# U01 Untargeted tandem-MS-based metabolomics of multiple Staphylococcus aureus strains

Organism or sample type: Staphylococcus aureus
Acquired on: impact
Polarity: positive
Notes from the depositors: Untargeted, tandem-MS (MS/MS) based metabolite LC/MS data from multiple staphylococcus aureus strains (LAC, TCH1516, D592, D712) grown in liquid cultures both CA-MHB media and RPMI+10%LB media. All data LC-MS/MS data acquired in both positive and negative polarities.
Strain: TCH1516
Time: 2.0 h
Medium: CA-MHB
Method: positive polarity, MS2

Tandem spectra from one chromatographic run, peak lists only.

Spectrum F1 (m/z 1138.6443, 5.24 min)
strong (>30%): 583.324 781.458 827.425 940.508 941.513 1138.644
medium (5-30%): 358.199 455.267 486.255 584.327 782.461 828.430 894.542 895.539

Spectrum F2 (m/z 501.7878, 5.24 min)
strong (>30%): 185.163 217.134 229.154
medium (5-30%): 136.075 155.081 183.149 211.144 213.158 230.158 233.128 245.129 261.125 286.174 383.229

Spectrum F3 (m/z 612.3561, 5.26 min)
strong (>30%): 171.149 199.108 199.144 227.103 245.126 342.182 344.182 455.266 583.323
medium (5-30%): 217.133 229.118 427.268 472.292 584.326

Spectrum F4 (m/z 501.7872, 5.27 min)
strong (>30%): 136.075 185.165 217.133 229.155
medium (5-30%): 120.080 127.086 155.080 213.159 233.129 245.130 261.124 286.176 383.229 399.202

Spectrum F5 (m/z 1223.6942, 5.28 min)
strong (>30%): 583.325 880.527 926.494 927.498 1223.695
medium (5-30%): 342.182 455.265 472.241 584.326 682.392 752.470 881.530 928.500 1025.561

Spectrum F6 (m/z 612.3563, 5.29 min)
strong (>30%): 171.149 199.107 199.144 217.132 227.102 229.118 245.128 342.181 344.182 455.266 583.324
medium (5-30%): 120.081 427.271 472.293

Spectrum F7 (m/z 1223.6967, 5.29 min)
strong (>30%): 583.323 880.526 881.528 926.495 927.497 1223.693
medium (5-30%): 344.183 455.263 472.239 584.325 682.389 752.472 928.501 1025.565

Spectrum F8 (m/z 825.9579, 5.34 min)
strong (>30%): 227.103 230.115 344.182 583.324 725.416
medium (5-30%): 199.108 296.197 331.161 345.185 455.266 584.326 626.349 707.406 726.419

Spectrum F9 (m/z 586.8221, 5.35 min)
strong (>30%): 120.080 166.088 171.148 183.148 199.107 217.133 227.101 245.127 277.119 342.180 392.182 455.269 583.322 584.322

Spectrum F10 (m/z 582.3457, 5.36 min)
strong (>30%): 244.130
medium (5-30%): 127.085 130.050 147.076 155.080 183.149 211.144 217.134 227.104 229.155 231.125 245.132 310.214 484.290

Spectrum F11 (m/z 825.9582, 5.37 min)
strong (>30%): 227.103 344.182 583.324 725.418
medium (5-30%): 197.128 199.108 230.114 296.197 331.161 345.185 455.264 584.326 626.351 707.407

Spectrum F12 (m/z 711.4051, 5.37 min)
strong (>30%): 199.108 227.103 344.182 397.245 496.312 583.323
medium (5-30%): 197.128 229.118 247.128 298.176 342.182 345.184 455.265 584.327

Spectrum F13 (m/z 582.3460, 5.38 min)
strong (>30%): 244.129
medium (5-30%): 147.076 155.080 183.148 211.145 217.133 229.154 231.124 245.131 259.118 263.141 310.213 360.199 399.202

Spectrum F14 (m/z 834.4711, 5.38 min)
strong (>30%): 227.103 230.114 344.182 583.325 725.419
medium (5-30%): 197.128 199.108 244.129 296.197 331.162 345.185 626.348 707.412 726.423

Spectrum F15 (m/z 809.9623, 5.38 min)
strong (>30%): 263.139 360.192
medium (5-30%): 361.195 638.353
weak (<5%): 195.113 200.138 229.155 264.142 308.200 409.245 459.261 537.305 620.338 639.353

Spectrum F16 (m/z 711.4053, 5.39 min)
strong (>30%): 199.108 227.103 344.182 397.244 583.324
medium (5-30%): 197.128 229.118 296.196 298.176 342.182 345.186 455.266 496.313 584.327

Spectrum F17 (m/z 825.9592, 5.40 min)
strong (>30%): 227.103 230.115 344.182 583.324 725.418
medium (5-30%): 199.107 229.119 296.197 331.160 455.266 584.328 626.353 707.411 726.426

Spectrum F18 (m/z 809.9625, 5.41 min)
strong (>30%): 263.139 360.192
medium (5-30%): 264.143 361.194 638.350
weak (<5%): 195.112 200.139 228.136 229.154 308.201 362.196 409.244 459.263 639.352

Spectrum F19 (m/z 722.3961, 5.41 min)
strong (>30%): 199.107 227.102 298.178 344.182 397.246 496.312 583.323
medium (5-30%): 197.128 229.120 229.155 296.196 345.186 455.266 584.330

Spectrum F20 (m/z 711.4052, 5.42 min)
strong (>30%): 199.108 227.104 344.181 397.244 496.314 583.324
medium (5-30%): 229.118 229.153 296.197 298.177 342.182 345.186 455.267 584.326

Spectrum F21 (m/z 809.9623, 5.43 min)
strong (>30%): 263.139 360.191
medium (5-30%): 200.138 229.153 264.144 361.194 638.350
weak (<5%): 195.115 244.129 308.200 362.198 409.249 459.261 639.352

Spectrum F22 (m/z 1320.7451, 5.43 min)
strong (>30%): 926.497 1320.744
medium (5-30%): 296.196 395.266 455.262 492.317 583.323 584.325 849.522 850.523 927.499 928.506 977.576 978.579

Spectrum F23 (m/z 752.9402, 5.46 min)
strong (>30%): 263.139 360.193
medium (5-30%): 183.150 195.116 211.145 217.133 229.154 230.112 245.120 264.141 308.197 361.195 622.032 638.349

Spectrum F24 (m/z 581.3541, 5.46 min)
strong (>30%): 136.074 229.155 235.145
medium (5-30%): 110.072 155.079 183.146 201.125 211.145 230.157 245.120 279.147 348.204 392.229 461.291

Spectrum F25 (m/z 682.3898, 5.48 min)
strong (>30%): 263.139 360.192
medium (5-30%): 173.128 197.127 211.144 226.116 229.153 230.113 264.143 296.196 340.162 361.198 453.247 653.368

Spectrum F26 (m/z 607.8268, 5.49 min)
strong (>30%): 136.075 183.150 185.094 213.089 217.132 229.154 245.132 252.138 337.223 344.181 365.220
medium (5-30%): 155.081 235.144 263.138

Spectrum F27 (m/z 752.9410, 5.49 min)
strong (>30%): 229.155 263.139 360.192
medium (5-30%): 120.080 211.142 215.136 244.126 245.127 264.143 361.197 383.230 622.030 638.354 751.432

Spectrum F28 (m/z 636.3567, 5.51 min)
strong (>30%): 120.080 166.085 171.149 199.108 227.103 342.185 455.265 472.288 583.326 584.326
medium (5-30%): 217.133 245.127 265.153 326.172

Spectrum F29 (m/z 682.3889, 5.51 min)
strong (>30%): 263.140 360.192
medium (5-30%): 169.131 197.128 226.118 229.155 296.193 340.161 361.198 395.266 425.248 453.249 638.347 653.360

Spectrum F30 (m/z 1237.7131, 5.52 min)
strong (>30%): 583.320 894.537 926.493 927.492 1237.711
medium (5-30%): 342.178 344.182 455.263 472.240 682.389 766.482 827.424 895.551 928.489

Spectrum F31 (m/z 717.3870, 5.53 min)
strong (>30%): 245.113 381.213 409.208 508.276 583.322
medium (5-30%): 169.133 197.130 229.154 246.116 310.142 342.184 410.214 455.263 509.279

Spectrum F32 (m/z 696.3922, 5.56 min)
strong (>30%): 200.139 245.114 583.323
medium (5-30%): 120.079 217.134 228.134 246.115 342.180 427.270 455.266 472.295 584.328 620.336 638.350

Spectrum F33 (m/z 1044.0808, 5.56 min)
strong (>30%): 245.113 583.324 827.427
medium (5-30%): 246.116 342.180 355.161 373.172 455.265 472.292 584.326 638.349 828.431 865.476 1032.605

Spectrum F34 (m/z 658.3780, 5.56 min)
strong (>30%): 245.114 583.324
medium (5-30%): 120.080 169.133 195.114 217.134 246.115 342.178 455.264 456.262 472.296 486.274 555.329 584.327

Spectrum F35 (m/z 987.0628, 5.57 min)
strong (>30%): 245.113 583.324
medium (5-30%): 246.117 342.180 355.163 373.175 455.267 472.290 584.329 751.435 827.426 828.428
weak (<5%): 356.153 829.438

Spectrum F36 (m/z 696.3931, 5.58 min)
strong (>30%): 200.139 245.114 583.323
medium (5-30%): 155.118 195.112 217.134 228.134 246.117 342.181 427.272 455.266 472.294 584.328 638.351

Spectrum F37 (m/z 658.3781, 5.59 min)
strong (>30%): 245.114 583.323
medium (5-30%): 120.081 167.121 183.149 195.110 211.145 217.134 246.118 342.181 427.263 455.266 472.293 638.356

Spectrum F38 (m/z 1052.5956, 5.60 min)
strong (>30%): 245.113 827.429
medium (5-30%): 200.141 228.133 246.117 342.184 373.171 583.323 584.324 638.350 828.434 941.006 941.510 1032.598

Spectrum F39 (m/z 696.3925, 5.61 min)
strong (>30%): 200.139 245.113 583.326
medium (5-30%): 120.081 217.134 228.135 246.118 308.197 342.181 427.268 455.265 537.300 584.327 638.348

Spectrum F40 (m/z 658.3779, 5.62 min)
strong (>30%): 245.116 583.323
medium (5-30%): 120.081 169.132 183.149 211.143 217.136 246.120 342.181 358.215 427.269 455.265 472.290 584.331

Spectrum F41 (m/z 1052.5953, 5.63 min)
strong (>30%): 245.113 827.426
medium (5-30%): 246.118 308.197 342.179 355.158 373.174 455.265 583.321 584.327 828.428 941.010 941.509 1032.602

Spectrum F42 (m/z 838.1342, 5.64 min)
strong (>30%): 245.113 583.324
medium (5-30%): 226.119 246.117 340.162 342.182 453.245 455.265 584.326 638.350 653.362 821.417 822.417 827.427

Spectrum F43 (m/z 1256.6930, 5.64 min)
strong (>30%): 245.113 583.323 653.362 827.428 828.433
medium (5-30%): 373.173 453.245 455.266 584.328 635.351 654.365 829.431 926.494 1032.604

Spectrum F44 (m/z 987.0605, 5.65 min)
strong (>30%): 245.114 583.323
medium (5-30%): 246.115 342.178 355.161 373.170 455.265 472.293 584.326 751.431 827.424 828.423 829.437
weak (<5%): 456.263

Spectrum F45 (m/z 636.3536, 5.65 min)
strong (>30%): 199.107 211.143 217.134 219.148 227.104 245.125 247.146 344.184 455.264 583.323
medium (5-30%): 120.081 183.150 229.121 340.163

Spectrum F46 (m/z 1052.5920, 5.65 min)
strong (>30%): 245.113 583.322 827.429
medium (5-30%): 246.117 373.172 455.267 584.324 638.344 828.430 865.480 941.007 941.511 942.015 1032.607

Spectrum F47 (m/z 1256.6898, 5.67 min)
strong (>30%): 245.113 583.324 653.361 827.427 828.431
medium (5-30%): 246.117 373.171 453.246 455.267 584.326 635.351 654.362 829.437 1032.603

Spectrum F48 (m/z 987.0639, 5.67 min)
strong (>30%): 245.113 583.324
medium (5-30%): 246.116 342.180 355.164 455.263 472.292 584.328 751.432 827.428 828.431 984.481
weak (<5%): 356.139 486.267

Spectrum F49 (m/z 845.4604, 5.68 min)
strong (>30%): 245.113 843.399
medium (5-30%): 226.118 229.156 340.162 342.181 453.244 455.267 583.324 584.330 635.354 638.352 653.361 827.427

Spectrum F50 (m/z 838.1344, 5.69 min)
strong (>30%): 245.113 583.323 821.416
medium (5-30%): 226.118 246.116 340.162 342.182 453.246 455.265 584.326 638.348 653.363 822.422 827.430

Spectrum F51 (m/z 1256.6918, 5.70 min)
strong (>30%): 245.113 583.326 653.360 827.429 828.431
medium (5-30%): 373.173 453.246 455.268 584.325 654.362 829.434 926.493 1032.609 1033.607

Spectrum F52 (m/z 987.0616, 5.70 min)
strong (>30%): 245.113 583.324 827.425
medium (5-30%): 246.116 342.181 455.267 456.264 472.284 584.328 751.431 828.430 984.469 985.484
weak (<5%): 355.161

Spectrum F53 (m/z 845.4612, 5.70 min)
strong (>30%): 245.115 843.398
medium (5-30%): 229.153 246.114 340.162 342.183 453.244 455.265 583.322 584.326 638.347 653.363 749.929 827.424

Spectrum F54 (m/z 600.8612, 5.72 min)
strong (>30%): 229.154
medium (5-30%): 110.069 116.070 127.085 136.072 155.083 183.149 217.135 223.153 230.155 251.149 302.144 348.203 461.288

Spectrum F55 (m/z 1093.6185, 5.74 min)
strong (>30%): 344.182 926.496
medium (5-30%): 199.107 227.103 342.182 345.186 455.264 472.245 583.325 584.328 638.347 927.499 928.499 1032.607

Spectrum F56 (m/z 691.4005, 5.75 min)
strong (>30%): 183.148 197.129 199.109 211.144 227.101 229.118 245.127 342.184 344.182 455.268 583.321 584.328
medium (5-30%): 472.284 555.331

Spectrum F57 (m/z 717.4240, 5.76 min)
strong (>30%): 199.106 227.102 344.184 409.284 583.320
medium (5-30%): 211.142 229.114 229.155 310.217 342.179 345.185 381.290 455.263 508.353

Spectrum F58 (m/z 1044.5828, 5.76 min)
strong (>30%): 344.181
medium (5-30%): 227.102 245.115 342.182 345.185 455.262 472.241 583.325 584.329 751.430 827.431 926.496 927.499 928.505

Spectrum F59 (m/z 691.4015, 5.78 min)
strong (>30%): 183.150 199.106 211.145 227.103 245.127 342.182 344.183 427.271 455.264 583.325 584.324
medium (5-30%): 217.133 229.116 638.347

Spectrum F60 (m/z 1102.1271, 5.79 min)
strong (>30%): 344.182 926.498
medium (5-30%): 200.139 227.102 345.186 472.242 583.323 584.328 927.500 928.498 990.544 991.044 991.552 1032.608
